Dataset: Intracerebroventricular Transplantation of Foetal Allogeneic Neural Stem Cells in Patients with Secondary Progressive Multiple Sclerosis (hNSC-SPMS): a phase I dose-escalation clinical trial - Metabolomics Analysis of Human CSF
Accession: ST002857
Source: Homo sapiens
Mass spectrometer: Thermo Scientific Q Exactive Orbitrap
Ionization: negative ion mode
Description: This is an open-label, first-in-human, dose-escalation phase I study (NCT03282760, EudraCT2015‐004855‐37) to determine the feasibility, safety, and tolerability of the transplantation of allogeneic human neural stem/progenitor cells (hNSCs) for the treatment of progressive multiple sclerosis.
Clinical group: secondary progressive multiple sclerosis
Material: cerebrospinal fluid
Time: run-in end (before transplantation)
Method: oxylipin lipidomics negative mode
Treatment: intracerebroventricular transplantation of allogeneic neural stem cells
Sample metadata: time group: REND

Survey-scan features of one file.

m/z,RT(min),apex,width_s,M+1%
282.9947,4.84,1.3e5,2,-
137.0263,4.84,1.2e5,4,-
218.9823,4.85,6.0e4,2,-
358.0143,4.85,5.7e4,2,-
706.0545,4.85,5.7e4,3,-
192.9803,4.85,4.1e4,2,-
613.0765,4.86,9.6e4,2,37
191.0190,4.86,8.5e4,41,-
257.1754,4.86,7.6e4,3,-
101.9324,4.86,5.7e4,3,-
447.3329,4.86,6.9e4,2,-
126.0548,4.86,6.7e4,26,-
315.0579,4.87,1.4e5,3,-
423.0740,4.87,1.0e5,3,-
425.0708,4.87,5.8e4,2,-
269.0339,4.87,5.3e4,2,-
145.0494,4.87,4.4e4,2,-
659.0269,4.87,3.7e4,4,-
149.0709,4.87,3.7e4,25,-
114.9328,4.87,3.1e4,7,-
477.1286,4.87,2.9e4,2,-
299.2588,4.88,7.8e4,2,-
173.1174,4.88,3.1e4,24,-
167.0816,4.88,2.8e4,24,-
507.0305,4.89,3.8e4,7,-
289.1657,4.89,2.7e4,3,-
645.1318,4.89,2.2e4,2,-
744.1406,4.89,2.2e4,24,-
745.1390,4.89,2.2e4,7,-
130.0497,4.89,1.9e4,18,-
171.1018,4.89,7.4e4,26,-
249.1492,4.89,5.7e4,2,-
429.2970,4.89,3.7e4,2,-
594.1229,4.89,3.5e4,25,-
375.0244,4.89,3.5e4,3,-
255.1963,4.89,3.3e4,15,-
158.8921,4.89,3.0e4,24,-
145.0859,4.89,2.8e4,25,-
239.6686,4.89,2.4e4,2,-
289.9369,4.89,2.3e4,11,-
653.3015,4.90,1.1e5,2,32
483.0408,4.90,7.2e4,2,34
160.8917,4.90,3.7e4,25,-
451.0585,4.90,3.7e4,2,-
156.8938,4.90,3.6e4,24,-
379.1561,4.90,2.8e4,25,-
112.0391,4.90,2.7e4,24,-
208.9758,4.90,2.4e4,2,-
185.0812,4.90,2.1e4,24,-
269.1509,4.90,2.1e4,23,-
242.9431,4.90,1.9e4,23,-
123.0551,4.90,4.5e4,25,-
125.0344,4.90,3.0e4,25,-
134.0348,4.90,2.8e4,24,-
108.0441,4.90,2.8e4,24,-
520.3851,4.90,2.6e4,2,-
204.9399,4.90,2.4e4,23,-
118.9256,4.90,2.1e4,19,-
171.0655,4.90,2.1e4,24,-
229.1440,4.90,2.0e4,22,-
121.0282,4.91,4.7e4,25,-
257.2123,4.91,2.7e4,2,-
425.0541,4.91,2.4e4,8,-
313.1644,4.91,2.1e4,7,-
597.0809,4.92,1.6e5,2,44
566.3464,4.92,6.6e4,3,23
275.1504,4.92,2.3e4,3,-
183.1131,4.92,1.9e4,14,-
369.3010,4.93,5.9e4,3,23
467.1235,4.93,2.9e4,4,-
303.9886,4.93,2.2e4,13,-
508.0308,4.93,1.8e4,6,-
445.3171,4.94,3.5e4,3,-
463.0955,4.94,3.0e5,3,37
509.1004,4.94,2.3e5,2,40
419.0508,4.94,1.5e5,3,31
343.0527,4.94,1.0e5,3,25
337.2060,4.94,1.0e5,3,16
228.9658,4.94,7.5e4,3,-
271.0130,4.94,5.0e4,3,-
377.0386,4.94,3.8e4,3,-
302.0049,4.94,3.7e4,3,-
523.0618,4.94,3.3e4,3,-
567.1423,4.94,2.9e4,2,-
491.0904,4.94,2.7e4,2,44
503.0665,4.94,2.6e4,3,-
347.0113,4.94,2.5e4,3,-
499.0721,4.95,2.3e5,3,41
301.0057,4.95,2.0e5,3,-
441.0326,4.95,1.3e5,3,27
645.0659,4.95,1.2e5,2,-
553.1273,4.95,9.1e4,3,43
646.0663,4.95,8.5e4,2,62
347.2439,4.95,7.7e4,2,25
608.3184,4.95,5.4e4,3,35
635.0363,4.95,4.6e4,2,50
530.3020,4.95,3.8e4,3,-
480.3091,4.95,3.7e4,3,-
303.0024,4.95,3.1e4,2,-
667.0474,4.95,2.7e4,2,-
